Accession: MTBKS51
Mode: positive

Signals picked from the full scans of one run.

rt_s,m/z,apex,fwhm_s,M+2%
792,614.467,4.1e1,10,-
792,468.378,5.1e1,6,-
793,526.417,3.4e1,4,-
794,186.975,3.7e1,4,-
794,498.389,3.5e1,11,-
794,746.548,3.0e1,10,-
795,366.315,3.1e1,4,-
795,223.986,3.6e1,5,-
796,468.372,4.7e1,6,-
796,512.395,4.5e1,10,-
796,526.423,4.2e1,3,-
796,139.921,3.1e1,18,-
796,408.352,2.9e1,4,-
796,570.452,4.5e1,7,-
797,396.337,4.7e1,13,-
797,141.920,3.2e1,4,-
797,572.430,3.5e1,10,-
798,158.962,3.5e1,2,-
798,556.424,3.1e1,5,-
798,141.955,3.4e1,19,-
799,528.403,4.4e1,3,-
799,143.959,5.9e1,10,-
800,526.424,4.3e1,3,-
800,424.355,4.2e1,7,-
800,498.391,3.9e1,7,-
801,141.923,3.4e1,6,-
801,158.960,4.5e1,9,-
801,335.277,3.8e1,8,-
802,151.949,6.8e1,113,-
803,182.959,8.3e1,38,-
803,143.956,6.6e1,3,-
803,424.350,4.9e1,3,-
803,454.371,3.7e1,5,-
803,702.528,3.4e1,8,-
804,139.924,4.1e1,15,-
804,165.984,3.4e1,23,-
804,149.951,1.2e2,285,-
804,438.374,3.3e1,3,-
804,556.434,2.9e1,4,-
805,408.352,3.1e1,9,-
805,141.981,6.1e1,17,-
805,335.269,3.1e1,7,-
805,190.972,2.8e1,6,-
806,512.411,3.7e1,8,-
806,440.348,6.0e1,4,-
806,158.963,4.5e1,6,-
807,422.365,3.7e1,21,-
807,121.958,3.5e1,30,-
808,424.362,4.9e1,5,-
808,572.436,3.2e1,8,-
808,113.961,3.1e1,14,-
810,658.502,4.5e1,5,-
810,438.370,4.3e1,3,-
811,512.400,3.1e1,5,-
811,243.881,3.0e1,7,-
811,182.958,7.1e1,6,-
811,153.950,5.9e1,21,-
812,366.360,5.2e1,6,-
812,141.920,3.1e1,9,-
812,440.352,5.5e1,4,-
812,702.532,4.7e1,9,-
813,482.400,3.9e1,3,-
813,329.157,2.9e1,4,-
814,436.383,3.2e1,9,-
814,614.471,5.4e1,22,-
815,143.959,6.1e1,16,-
815,186.972,5.5e1,5,-
815,139.921,3.5e1,8,-
816,526.415,5.7e1,7,-
816,165.987,3.3e1,9,-
816,243.884,3.0e1,3,-
816,396.332,4.8e1,14,-
817,658.496,5.4e1,7,-
817,410.354,5.2e1,5,-
817,410.349,6.0e1,34,-
817,454.369,4.5e1,4,-
818,878.624,3.5e1,17,-
818,512.403,4.3e1,4,-
819,834.603,4.7e1,15,-
819,468.375,4.6e1,6,-
819,425.206,4.2e1,7,-
819,513.437,3.5e1,10,-
819,556.434,3.5e1,4,-
819,586.448,2.8e1,4,-
819,528.400,5.6e1,8,-
819,329.150,4.6e1,9,-
820,403.224,7.5e1,15,-
820,141.924,3.0e1,4,-
820,158.963,4.5e1,17,-
821,639.269,4.1e1,9,-
821,436.381,4.0e1,7,-
821,394.333,2.8e1,14,-
822,379.299,3.4e1,18,-
822,190.976,3.4e1,4,-
823,223.985,5.3e1,19,-
823,572.428,4.2e1,7,-
823,165.983,3.4e1,6,-
823,139.986,1.1e2,69,-
823,153.952,5.3e1,9,-
824,141.984,5.4e1,6,-
824,180.952,3.4e1,14,-
824,616.466,3.4e1,11,-
824,380.322,3.0e1,8,-
825,659.503,3.7e1,12,-
825,747.546,4.0e1,4,-
826,141.958,3.2e1,6,-
826,615.485,3.6e1,12,-
826,139.925,3.3e1,13,-
826,473.349,2.8e1,4,-
827,149.022,3.6e1,11,-
827,125.958,2.9e1,4,-
827,702.531,1.0e2,5,-
827,658.502,9.7e1,8,-
827,878.626,4.3e1,14,-
827,571.456,3.3e1,6,-
828,182.957,8.5e1,33,-
828,790.577,6.8e1,16,-
828,243.880,3.8e1,5,-
829,834.599,6.1e1,20,-
829,703.536,4.4e1,7,-
829,243.886,3.1e1,10,-
830,484.383,6.4e1,11,-
830,410.352,5.6e1,3,-
830,186.974,5.4e1,4,-
830,422.360,3.9e1,3,-
830,484.376,7.0e1,13,-
830,438.380,6.1e1,14,-
830,153.949,5.4e1,24,-
830,141.923,3.5e1,15,-
831,104.504,4.5e1,92,-
831,407.322,3.4e1,5,-
831,600.458,4.0e1,16,-
831,335.267,3.7e1,5,-
832,454.365,5.7e1,10,-
832,791.587,3.5e1,7,-
832,465.389,3.0e1,5,-
832,440.350,6.3e1,7,-
833,556.427,4.1e1,17,-
833,835.600,3.0e1,12,-
833,445.321,3.8e1,6,-
833,423.332,3.3e1,3,-
834,790.579,7.9e1,27,-
834,496.422,4.4e1,6,-
834,571.460,3.8e1,4,-
834,401.290,3.2e1,4,-
834,658.496,1.1e2,8,-
834,512.399,4.7e1,6,-
834,180.950,3.6e1,7,-
834,158.960,3.3e1,11,-
834,473.346,2.9e1,3,-
835,482.403,6.0e1,6,-
835,335.271,4.5e1,4,-
835,760.566,3.7e1,5,-
835,448.382,3.4e1,4,-
835,485.378,2.9e1,5,-
836,512.410,5.6e1,12,-
836,572.440,5.5e1,9,-
836,462.397,3.1e1,6,-
836,746.551,9.3e1,26,-
836,396.337,3.0e1,4,-
837,335.281,3.8e1,6,-
837,102.126,3.6e1,47,-
837,628.481,3.5e1,4,-
837,139.924,3.2e1,9,-
837,476.415,3.0e1,7,-
837,280.255,2.9e1,6,-
838,468.380,5.3e1,15,-
838,672.515,3.1e1,6,-
838,379.303,3.0e1,10,-
839,424.365,7.4e1,4,-
839,243.878,4.1e1,6,-
839,702.525,1.2e2,45,-
840,658.499,1.3e2,40,-
840,791.573,3.0e1,4,-
840,619.420,2.9e1,3,-
840,528.405,6.7e1,15,-
840,340.349,6.1e1,21,-
840,140.994,5.9e1,19,-
840,396.329,4.3e1,5,-
840,115.965,3.8e1,8,-
840,165.985,3.5e1,13,-
840,145.954,3.4e1,10,-
840,394.342,3.3e1,10,-
841,141.981,6.1e1,16,-
841,340.353,6.0e1,13,-
841,542.417,3.4e1,12,-
841,411.353,2.9e1,8,-
841,377.318,2.9e1,8,-
841,540.439,3.2e1,5,-
842,443.329,4.5e1,7,-
842,672.508,3.5e1,3,-
842,440.351,6.5e1,10,-
842,424.371,6.1e1,5,-
842,703.527,5.1e1,17,-
843,423.345,3.9e1,8,-
843,425.375,3.1e1,9,-
843,366.311,3.1e1,4,-
843,100.010,2.9e1,13,-
843,659.501,5.3e1,14,-
843,616.472,4.4e1,4,-
